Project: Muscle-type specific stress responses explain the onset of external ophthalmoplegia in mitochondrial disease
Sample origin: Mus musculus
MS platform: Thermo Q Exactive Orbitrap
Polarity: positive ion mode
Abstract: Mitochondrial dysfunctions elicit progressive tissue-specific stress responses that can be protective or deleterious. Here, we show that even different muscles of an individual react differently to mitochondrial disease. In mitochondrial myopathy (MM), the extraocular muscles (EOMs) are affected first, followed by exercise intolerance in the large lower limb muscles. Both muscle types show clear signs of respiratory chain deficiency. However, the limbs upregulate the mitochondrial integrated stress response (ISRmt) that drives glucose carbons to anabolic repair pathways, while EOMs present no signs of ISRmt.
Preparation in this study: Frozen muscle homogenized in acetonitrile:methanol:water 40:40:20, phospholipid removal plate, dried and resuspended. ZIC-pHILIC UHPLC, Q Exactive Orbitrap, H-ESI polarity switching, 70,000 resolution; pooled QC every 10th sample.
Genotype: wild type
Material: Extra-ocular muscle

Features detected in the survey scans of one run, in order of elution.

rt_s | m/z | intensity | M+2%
606 | 117.066 | 3.3e5 | -
606 | 180.113 | 2.1e5 | -
606 | 256.166 | 1.5e5 | -
607 | 241.140 | 1.5e6 | -
607 | 301.068 | 3.4e5 | -
607 | 86.096 | 2.5e5 | -
607 | 128.057 | 1.9e5 | -
607 | 118.091 | 1.7e5 | -
607 | 283.058 | 1.3e5 | -
607 | 72.044 | 1.1e5 | -
607 | 290.182 | 1.1e5 | -
609 | 481.252 | 1.3e6 | -
609 | 197.140 | 1.2e6 | -
609 | 256.093 | 6.4e5 | -
609 | 168.113 | 6.2e5 | -
609 | 224.103 | 4.8e5 | -
609 | 95.060 | 2.8e5 | -
609 | 194.092 | 1.9e5 | -
609 | 384.150 | 1.8e5 | -
609 | 126.103 | 1.1e5 | -
610 | 452.217 | 1.7e6 | -
610 | 134.081 | 1.4e6 | -
610 | 121.570 | 4.9e5 | -
610 | 263.112 | 4.8e5 | -
610 | 279.086 | 3.0e5 | -
610 | 60.281 | 2.6e5 | -
611 | 97.991 | 3.4e5 | -
611 | 109.076 | 2.4e5 | -
611 | 179.129 | 1.4e5 | -
611 | 171.090 | 1.2e5 | -
611 | 187.097 | 1.2e5 | -
612 | 124.087 | 4.6e5 | -
612 | 120.060 | 3.5e5 | -
612 | 189.087 | 3.4e5 | -
612 | 241.029 | 2.5e5 | -
612 | 241.150 | 2.0e5 | -
612 | 279.159 | 1.3e5 | -
612 | 84.081 | 1.2e5 | -
613 | 134.081 | 1.4e6 | -
613 | 188.103 | 4.0e5 | -
613 | 120.061 | 3.9e5 | -
613 | 120.102 | 1.9e5 | -
613 | 198.097 | 1.6e5 | -
613 | 125.071 | 1.3e5 | -
613 | 298.097 | 1.2e5 | -
614 | 230.079 | 1.6e5 | -
614 | 159.077 | 1.5e5 | -
614 | 358.197 | 1.4e5 | -
614 | 246.181 | 1.3e5 | -
614 | 196.170 | 1.2e5 | -
616 | 204.123 | 8.6e5 | -
616 | 366.144 | 2.9e5 | -
616 | 163.071 | 1.2e5 | -
617 | 388.230 | 1.7e5 | -
618 | 205.118 | 1.6e6 | -
618 | 187.108 | 6.2e5 | -
618 | 401.215 | 5.0e5 | -
618 | 108.011 | 4.4e5 | -
618 | 260.172 | 3.6e5 | -
618 | 105.074 | 3.4e5 | -
618 | 121.063 | 3.0e5 | -
618 | 84.044 | 2.4e5 | -
618 | 274.187 | 2.0e5 | -
618 | 239.124 | 2.0e5 | -
618 | 178.123 | 1.8e5 | -
618 | 491.158 | 1.4e5 | -
618 | 247.129 | 1.4e5 | -
618 | 441.155 | 1.2e5 | -
618 | 378.133 | 1.2e5 | -
618 | 170.081 | 1.2e5 | -
619 | 191.103 | 2.3e6 | -
619 | 56.050 | 7.1e5 | -
619 | 146.980 | 4.2e5 | -
619 | 138.600 | 4.0e5 | -
619 | 331.153 | 3.7e5 | -
619 | 174.076 | 2.4e5 | -
619 | 487.279 | 2.2e5 | -
619 | 193.134 | 1.7e5 | -
619 | 345.188 | 1.3e5 | -
620 | 161.092 | 3.2e5 | -
620 | 337.079 | 2.6e5 | -
620 | 204.098 | 2.5e5 | -
620 | 120.073 | 1.9e5 | -
620 | 288.192 | 1.9e5 | -
620 | 173.092 | 1.6e5 | -
620 | 168.069 | 1.6e5 | -
620 | 323.087 | 1.4e5 | -
620 | 277.188 | 1.1e5 | -
621 | 144.982 | 8.9e5 | -
621 | 329.005 | 4.5e5 | -
621 | 370.095 | 3.8e5 | -
621 | 246.022 | 3.6e5 | -
621 | 163.978 | 2.9e5 | -
621 | 193.144 | 2.9e5 | -
621 | 212.106 | 1.8e5 | -
621 | 189.123 | 1.2e5 | -
623 | 495.110 | 1.9e6 | 18
623 | 146.081 | 5.7e5 | -
623 | 148.004 | 4.6e5 | -
623 | 233.113 | 4.2e5 | -
